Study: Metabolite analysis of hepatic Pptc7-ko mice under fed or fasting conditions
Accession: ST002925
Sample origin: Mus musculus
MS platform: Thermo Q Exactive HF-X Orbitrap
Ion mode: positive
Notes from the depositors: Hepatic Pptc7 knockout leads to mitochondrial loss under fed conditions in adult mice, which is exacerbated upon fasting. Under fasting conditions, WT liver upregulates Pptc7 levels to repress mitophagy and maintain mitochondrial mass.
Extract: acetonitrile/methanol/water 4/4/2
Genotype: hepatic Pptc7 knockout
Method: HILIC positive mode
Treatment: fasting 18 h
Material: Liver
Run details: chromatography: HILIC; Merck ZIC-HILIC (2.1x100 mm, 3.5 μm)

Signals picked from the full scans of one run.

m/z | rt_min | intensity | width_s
868.738 | 0.45 | 7.9e5 | 3
922.784 | 0.45 | 7.7e5 | 3
918.755 | 0.45 | 7.5e5 | 3
892.739 | 0.45 | 5.7e5 | 2
847.757 | 0.45 | 5.2e5 | 2
944.768 | 0.45 | 5.2e5 | 2
946.783 | 0.45 | 4.7e5 | 3
877.724 | 0.45 | 4.5e5 | 3
256.300 | 0.45 | 2.6e5 | 12
682.540 | 0.46 | 2.7e6 | 2
385.294 | 0.46 | 2.6e6 | 2
719.429 | 0.46 | 2.4e6 | 2
337.274 | 0.46 | 2.1e6 | 2
634.540 | 0.46 | 1.5e6 | 2
138.128 | 0.46 | 1.2e6 | 36
639.496 | 0.46 | 1.2e6 | 2
615.497 | 0.46 | 1.1e6 | 2
341.266 | 0.46 | 1.0e6 | 3
875.788 | 0.46 | 9.5e5 | 3
212.095 | 0.46 | 9.0e5 | 6
313.274 | 0.46 | 8.4e5 | 2
656.524 | 0.46 | 8.3e5 | 2
339.289 | 0.46 | 8.3e5 | 2
318.300 | 0.46 | 6.3e5 | 22
601.519 | 0.46 | 5.0e5 | 2
146.980 | 0.47 | 1.3e6 | 27
452.394 | 0.47 | 9.0e5 | 2
130.159 | 0.48 | 2.9e6 | 4
259.169 | 0.48 | 2.7e6 | 4
451.195 | 0.48 | 2.6e6 | 2
188.056 | 0.48 | 2.4e6 | 3
312.326 | 0.48 | 2.3e6 | 3
526.431 | 0.48 | 1.2e6 | 2
305.189 | 0.48 | 3.0e6 | 2
132.048 | 0.48 | 2.7e6 | 5
351.323 | 0.48 | 1.7e6 | 5
395.201 | 0.49 | 2.8e6 | 4
505.411 | 0.49 | 2.7e6 | 4
361.235 | 0.49 | 2.7e6 | 2
390.275 | 0.49 | 2.7e6 | 2
391.385 | 0.49 | 2.7e6 | 3
96.158 | 0.49 | 2.5e6 | 3
430.244 | 0.49 | 2.4e6 | 4
96.156 | 0.49 | 1.9e6 | 3
347.315 | 0.49 | 1.6e6 | 2
395.363 | 0.50 | 3.0e6 | 2
461.349 | 0.51 | 1.5e6 | 4
215.158 | 0.52 | 2.8e6 | 2
617.406 | 0.52 | 2.4e6 | 2
299.277 | 0.52 | 1.8e6 | 2
98.752 | 0.52 | 1.4e6 | 3
423.324 | 0.52 | 1.3e6 | 4
375.336 | 0.52 | 1.1e6 | 3
414.658 | 0.53 | 2.9e6 | 3
396.332 | 0.53 | 2.9e6 | 2
277.107 | 0.53 | 2.2e6 | 3
104.062 | 0.53 | 2.2e6 | 3
235.148 | 0.53 | 2.1e6 | 2
83.050 | 0.53 | 1.8e6 | 2
127.039 | 0.53 | 1.7e6 | 3
828.420 | 0.53 | 1.4e6 | 3
103.055 | 0.53 | 1.3e6 | 2
106.065 | 0.53 | 1.3e6 | 2
109.101 | 0.53 | 1.2e6 | 5
98.754 | 0.53 | 1.0e6 | 3
111.044 | 0.53 | 2.7e6 | 3
502.280 | 0.53 | 1.5e6 | 4
69.034 | 0.53 | 1.4e6 | 3
282.279 | 0.53 | 1.4e6 | 7
348.289 | 0.53 | 1.2e6 | 5
104.107 | 0.53 | 1.1e6 | 4
123.081 | 0.53 | 9.9e5 | 4
144.081 | 0.53 | 8.9e5 | 3
366.300 | 0.54 | 3.0e6 | 5
145.122 | 0.54 | 2.6e6 | 2
384.310 | 0.54 | 2.1e6 | 3
616.462 | 0.54 | 1.9e6 | 2
319.275 | 0.54 | 1.3e6 | 3
294.243 | 0.54 | 1.1e6 | 4
531.387 | 0.55 | 2.0e6 | 3
392.313 | 0.55 | 1.6e6 | 4
134.096 | 0.56 | 2.0e6 | 3
296.258 | 0.56 | 1.6e6 | 4
200.164 | 0.56 | 1.5e6 | 2
397.307 | 0.56 | 1.3e6 | 3
214.180 | 0.56 | 1.2e6 | 3
284.222 | 0.56 | 1.0e6 | 2
297.133 | 0.57 | 1.4e6 | 2
577.519 | 0.58 | 2.9e6 | 2
688.521 | 0.58 | 2.8e6 | 2
180.102 | 0.58 | 2.8e6 | 2
300.290 | 0.58 | 2.7e6 | 3
887.564 | 0.58 | 2.6e6 | 2
514.377 | 0.58 | 2.6e6 | 2
628.500 | 0.58 | 2.6e6 | 2
746.562 | 0.58 | 2.6e6 | 2
492.363 | 0.58 | 2.4e6 | 2
904.590 | 0.58 | 2.4e6 | 2
268.227 | 0.58 | 2.4e6 | 2
575.503 | 0.58 | 2.3e6 | 2
550.304 | 0.58 | 2.2e6 | 4
580.416 | 0.58 | 2.2e6 | 2
878.640 | 0.58 | 2.1e6 | 2
250.111 | 0.58 | 2.1e6 | 2
625.519 | 0.58 | 2.0e6 | 2
243.207 | 0.58 | 2.0e6 | 2
834.614 | 0.58 | 1.9e6 | 2
288.018 | 0.58 | 1.9e6 | 3
790.588 | 0.58 | 1.9e6 | 4
122.097 | 0.58 | 1.9e6 | 2
212.164 | 0.58 | 1.7e6 | 3
672.526 | 0.58 | 1.7e6 | 2
909.546 | 0.58 | 1.6e6 | 3
603.535 | 0.58 | 1.5e6 | 2
732.546 | 0.58 | 1.5e6 | 3
116.071 | 0.58 | 1.3e6 | 8
258.206 | 0.58 | 1.3e6 | 4
470.350 | 0.58 | 1.3e6 | 2
601.518 | 0.58 | 1.2e6 | 3
572.437 | 0.58 | 1.1e6 | 2
364.284 | 0.58 | 1.1e6 | 3
212.201 | 0.58 | 1.1e6 | 3
316.285 | 0.58 | 9.3e5 | 3
776.572 | 0.58 | 8.8e5 | 2
651.534 | 0.58 | 8.1e5 | 3
198.185 | 0.58 | 8.0e5 | 2
95.086 | 0.58 | 7.9e5 | 3
859.530 | 0.58 | 6.6e5 | 7
388.254 | 0.59 | 1.8e6 | 4
812.544 | 0.59 | 1.8e6 | 3
808.514 | 0.59 | 1.8e6 | 3
527.204 | 0.59 | 1.6e6 | 3
536.265 | 0.59 | 1.6e6 | 2
165.076 | 0.59 | 1.5e6 | 3
522.286 | 0.59 | 1.3e6 | 3
555.257 | 0.59 | 1.1e6 | 2
605.424 | 0.59 | 9.2e5 | 3
621.397 | 0.59 | 4.8e5 | 3
300.202 | 0.59 | 2.5e6 | 4
344.228 | 0.59 | 2.2e6 | 4
623.503 | 0.59 | 1.6e6 | 3
476.306 | 0.59 | 1.5e6 | 3
416.227 | 0.59 | 1.4e6 | 5
748.528 | 0.59 | 1.1e6 | 3
520.333 | 0.59 | 1.1e6 | 3
327.201 | 0.59 | 5.5e5 | 3
714.507 | 0.60 | 1.7e6 | 5
283.175 | 0.60 | 1.4e6 | 5
437.235 | 0.60 | 1.3e6 | 2
789.522 | 0.60 | 1.3e6 | 5
525.288 | 0.60 | 1.2e6 | 3
724.528 | 0.60 | 1.1e6 | 5
613.340 | 0.60 | 1.0e6 | 2
569.314 | 0.60 | 8.7e5 | 3
778.536 | 0.60 | 8.1e5 | 3
608.385 | 0.60 | 7.2e5 | 4
750.541 | 0.60 | 7.1e5 | 2
818.569 | 0.60 | 6.7e5 | 2
754.537 | 0.60 | 5.4e5 | 4
307.235 | 0.60 | 5.3e5 | 5
697.362 | 0.60 | 5.0e5 | 2
693.409 | 0.60 | 4.6e5 | 2
652.411 | 0.60 | 4.5e5 | 5
736.489 | 0.60 | 4.4e5 | 6
752.556 | 0.60 | 4.4e5 | 4
226.216 | 0.60 | 2.6e5 | 2
361.274 | 0.61 | 3.1e6 | 4
365.157 | 0.61 | 2.7e6 | 6
244.227 | 0.61 | 2.2e6 | 4
603.293 | 0.61 | 2.2e6 | 2
621.303 | 0.61 | 1.6e6 | 2
814.534 | 0.61 | 1.5e6 | 5
583.324 | 0.61 | 1.2e6 | 2
393.209 | 0.61 | 1.2e6 | 3
735.335 | 0.61 | 1.1e6 | 4
643.285 | 0.61 | 1.0e6 | 3
657.367 | 0.61 | 6.5e5 | 2
341.305 | 0.61 | 4.9e5 | 4
374.363 | 0.61 | 4.5e5 | 5
601.334 | 0.61 | 4.2e5 | 2
353.187 | 0.61 | 4.2e5 | 4
272.093 | 0.61 | 3.3e5 | 8
609.309 | 0.61 | 3.0e5 | 2
696.437 | 0.61 | 2.9e5 | 3
83.061 | 0.62 | 2.1e6 | 13
256.175 | 0.62 | 2.1e6 | 5
349.183 | 0.62 | 2.0e6 | 3
337.104 | 0.62 | 1.9e6 | 5
210.079 | 0.62 | 1.6e6 | 6
619.271 | 0.62 | 1.1e6 | 4
395.168 | 0.62 | 9.1e5 | 6
75.045 | 0.62 | 9.1e5 | 6
346.331 | 0.62 | 8.3e5 | 5
332.316 | 0.62 | 6.4e5 | 3
238.147 | 0.62 | 5.1e5 | 5
121.032 | 0.62 | 3.2e5 | 5
360.362 | 0.62 | 2.9e5 | 6
332.331 | 0.63 | 2.6e6 | 5
186.995 | 0.63 | 1.8e6 | 7
318.300 | 0.63 | 1.8e6 | 5
233.079 | 0.63 | 7.9e5 | 5
268.998 | 0.63 | 6.8e5 | 5
212.149 | 0.63 | 4.8e5 | 4
248.039 | 0.63 | 4.2e5 | 5
144.102 | 0.63 | 3.0e5 | 6
168.123 | 0.63 | 2.5e5 | 6
232.061 | 0.64 | 2.3e6 | 4
304.285 | 0.64 | 1.6e6 | 4
376.318 | 0.64 | 8.9e5 | 11
256.300 | 0.64 | 6.7e5 | 7
307.116 | 0.64 | 5.1e5 | 4
784.484 | 0.64 | 4.4e5 | 4
270.315 | 0.64 | 4.0e5 | 6
316.321 | 0.64 | 4.0e5 | 7
280.208 | 0.64 | 3.4e5 | 5
409.162 | 0.64 | 3.4e5 | 7
260.129 | 0.64 | 3.3e5 | 5
853.404 | 0.64 | 2.9e5 | 3
189.052 | 0.64 | 2.8e5 | 3
140.002 | 0.64 | 2.8e5 | 3
417.231 | 0.64 | 2.5e5 | 4
316.212 | 0.65 | 2.1e6 | 6
199.999 | 0.65 | 1.9e6 | 6
181.028 | 0.65 | 1.7e6 | 6
812.516 | 0.65 | 1.0e6 | 6
374.303 | 0.65 | 9.8e5 | 6
471.306 | 0.65 | 9.6e5 | 2
589.327 | 0.65 | 9.2e5 | 6
858.525 | 0.65 | 7.2e5 | 6
834.528 | 0.65 | 6.8e5 | 5
441.787 | 0.65 | 5.5e5 | 2
760.486 | 0.65 | 5.0e5 | 5
808.482 | 0.65 | 5.0e5 | 3
284.201 | 0.65 | 4.7e5 | 3
560.263 | 0.65 | 4.5e5 | 6
830.496 | 0.65 | 4.1e5 | 4
390.298 | 0.65 | 3.8e5 | 10
284.972 | 0.65 | 3.5e5 | 4
576.332 | 0.65 | 3.5e5 | 4
222.055 | 0.65 | 3.1e5 | 6
243.120 | 0.65 | 2.9e5 | 4
503.283 | 0.65 | 2.6e5 | 8
320.150 | 0.65 | 2.6e5 | 4
967.459 | 0.65 | 2.5e5 | 3
137.071 | 0.65 | 2.5e5 | 4
289.293 | 0.65 | 2.3e5 | 11
266.172 | 0.65 | 2.3e5 | 6
421.317 | 0.66 | 1.6e6 | 9
107.967 | 0.66 | 1.3e6 | 12
294.023 | 0.66 | 1.3e6 | 6
122.968 | 0.66 | 1.0e6 | 3
165.051 | 0.66 | 9.3e5 | 6
299.101 | 0.66 | 7.3e5 | 11
120.966 | 0.66 | 7.3e5 | 56
199.001 | 0.66 | 6.9e5 | 4
654.326 | 0.66 | 6.8e5 | 9
802.477 | 0.66 | 5.9e5 | 6
293.153 | 0.66 | 5.8e5 | 6
123.030 | 0.66 | 5.6e5 | 14
320.256 | 0.66 | 2.5e5 | 3
881.512 | 0.66 | 2.4e5 | 3
638.347 | 0.66 | 2.3e5 | 7
146.019 | 0.67 | 2.7e6 | 14
712.301 | 0.67 | 1.2e6 | 9
202.969 | 0.67 | 4.8e5 | 8
319.963 | 0.67 | 4.6e5 | 4
118.123 | 0.67 | 2.7e5 | 5
164.074 | 0.68 | 1.8e6 | 5
100.076 | 0.68 | 3.5e5 | 13
192.944 | 0.68 | 2.4e5 | 7
122.966 | 0.69 | 2.9e6 | 3
123.146 | 0.69 | 6.3e5 | 5
199.991 | 0.69 | 6.1e5 | 7
158.964 | 0.69 | 6.0e5 | 7
117.066 | 0.69 | 5.5e5 | 16
123.144 | 0.70 | 2.7e6 | 4
74.061 | 0.70 | 3.5e5 | 13
122.362 | 0.70 | 3.2e5 | 3
106.046 | 0.70 | 2.4e5 | 52
83.061 | 0.71 | 1.8e6 | 4
79.022 | 0.71 | 9.5e5 | 3
422.320 | 0.71 | 3.9e5 | 9
446.253 | 0.71 | 2.1e6 | 8
708.512 | 0.71 | 7.7e5 | 9
79.990 | 0.71 | 7.6e5 | 6
237.123 | 0.71 | 5.1e5 | 4
174.938 | 0.71 | 3.4e5 | 6
653.322 | 0.74 | 1.3e6 | 11
298.168 | 0.74 | 6.6e5 | 16
694.496 | 0.74 | 4.9e5 | 16
528.271 | 0.74 | 4.0e5 | 17
480.244 | 0.74 | 2.8e5 | 13
300.199 | 0.76 | 2.7e6 | 4
123.390 | 0.76 | 9.5e5 | 7
137.071 | 0.76 | 2.6e5 | 4
123.129 | 0.76 | 2.3e5 | 4
146.118 | 0.77 | 2.2e6 | 4
960.542 | 0.77 | 2.9e5 | 9
314.109 | 0.77 | 2.3e5 | 3
259.202 | 0.78 | 5.7e5 | 3
294.023 | 0.79 | 1.3e6 | 4
272.041 | 0.79 | 8.4e5 | 4
132.102 | 0.79 | 5.6e5 | 5
501.354 | 0.79 | 2.6e5 | 5
247.115 | 0.80 | 1.3e6 | 16
726.462 | 0.80 | 5.8e5 | 8
228.232 | 0.80 | 2.6e5 | 2
469.327 | 0.81 | 1.4e6 | 3
219.113 | 0.81 | 1.2e6 | 3
721.507 | 0.81 | 1.2e6 | 11
202.086 | 0.81 | 4.1e5 | 4
633.317 | 0.81 | 3.5e5 | 3
163.087 | 0.81 | 2.6e5 | 3
489.318 | 0.81 | 2.4e5 | 19
449.348 | 0.81 | 2.4e5 | 18
666.463 | 0.81 | 2.4e5 | 12
881.558 | 0.81 | 2.2e5 | 3
441.332 | 0.82 | 5.4e5 | 3
460.379 | 0.82 | 3.6e5 | 5
79.022 | 0.83 | 2.6e6 | 7
136.940 | 0.83 | 7.0e5 | 46
659.391 | 0.83 | 6.9e5 | 3
620.438 | 0.83 | 6.8e5 | 3
253.122 | 0.83 | 2.8e5 | 7
514.377 | 0.83 | 2.7e5 | 5
907.631 | 0.83 | 2.2e5 | 3
272.093 | 0.84 | 5.0e5 | 5
212.149 | 0.84 | 4.4e5 | 5
164.107 | 0.84 | 2.4e5 | 3
196.097 | 0.86 | 3.1e6 | 5
233.079 | 0.86 | 7.1e5 | 5
610.301 | 0.86 | 6.8e5 | 5
453.296 | 0.86 | 6.4e5 | 4
170.117 | 0.86 | 4.8e5 | 5
505.312 | 0.86 | 3.4e5 | 3
136.076 | 0.86 | 2.7e5 | 5
102.092 | 0.86 | 2.7e5 | 5
79.022 | 0.86 | 2.4e6 | 2
337.274 | 0.86 | 7.1e5 | 4
122.984 | 0.86 | 6.6e5 | 3
446.363 | 0.86 | 5.4e5 | 4
248.038 | 0.86 | 5.4e5 | 5
339.289 | 0.86 | 4.9e5 | 6
226.057 | 0.86 | 3.8e5 | 4
166.098 | 0.86 | 2.6e5 | 20
358.222 | 0.87 | 2.7e5 | 4
83.061 | 0.88 | 1.9e6 | 9
277.105 | 0.88 | 1.3e6 | 3
421.197 | 0.88 | 5.7e5 | 5
168.123 | 0.88 | 3.6e5 | 2
231.170 | 0.88 | 3.2e5 | 4
138.091 | 0.89 | 1.8e6 | 6
80.050 | 0.89 | 1.6e6 | 16
119.061 | 0.89 | 1.5e6 | 6
122.721 | 0.89 | 1.3e6 | 4
498.307 | 0.89 | 1.1e6 | 5
79.042 | 0.89 | 9.9e5 | 7
263.121 | 0.89 | 9.4e5 | 3
912.540 | 0.89 | 7.2e5 | 5
266.173 | 0.89 | 4.7e5 | 5
78.034 | 0.89 | 3.7e5 | 3
301.119 | 0.89 | 3.7e5 | 2
96.045 | 0.89 | 3.6e5 | 17
302.207 | 0.89 | 2.8e5 | 3
122.048 | 0.89 | 2.6e5 | 11
123.755 | 0.89 | 2.4e5 | 5
778.537 | 0.89 | 2.4e5 | 2
865.535 | 0.89 | 2.3e5 | 6
107.967 | 0.90 | 1.2e6 | 6
231.072 | 0.90 | 1.2e6 | 3
122.723 | 0.90 | 1.1e6 | 3
125.071 | 0.90 | 9.6e5 | 8
499.338 | 0.90 | 8.6e5 | 3
708.511 | 0.90 | 7.9e5 | 5
188.067 | 0.90 | 5.4e5 | 4
409.183 | 0.90 | 5.2e5 | 6
156.040 | 0.90 | 3.2e5 | 3
388.269 | 0.91 | 5.9e5 | 3
243.120 | 0.91 | 3.0e5 | 4
238.165 | 0.91 | 2.3e5 | 4
300.202 | 0.92 | 3.1e6 | 4
283.175 | 0.92 | 2.3e6 | 4
305.157 | 0.92 | 2.0e6 | 3
108.056 | 0.92 | 1.1e6 | 9
97.040 | 0.92 | 6.8e5 | 3
381.131 | 0.92 | 6.4e5 | 5
143.081 | 0.92 | 5.1e5 | 12
192.944 | 0.92 | 3.1e5 | 4
89.071 | 0.92 | 2.8e5 | 5
83.061 | 0.93 | 1.8e6 | 2
441.332 | 0.93 | 1.0e6 | 5
343.175 | 0.93 | 6.3e5 | 5
209.102 | 0.93 | 6.0e5 | 6
360.201 | 0.93 | 4.3e5 | 3
84.045 | 0.93 | 2.7e5 | 8
223.090 | 0.94 | 1.2e6 | 4
120.048 | 0.94 | 3.2e5 | 6
492.363 | 0.94 | 3.2e5 | 5
210.079 | 0.95 | 2.0e6 | 4
329.280 | 0.95 | 5.6e5 | 2
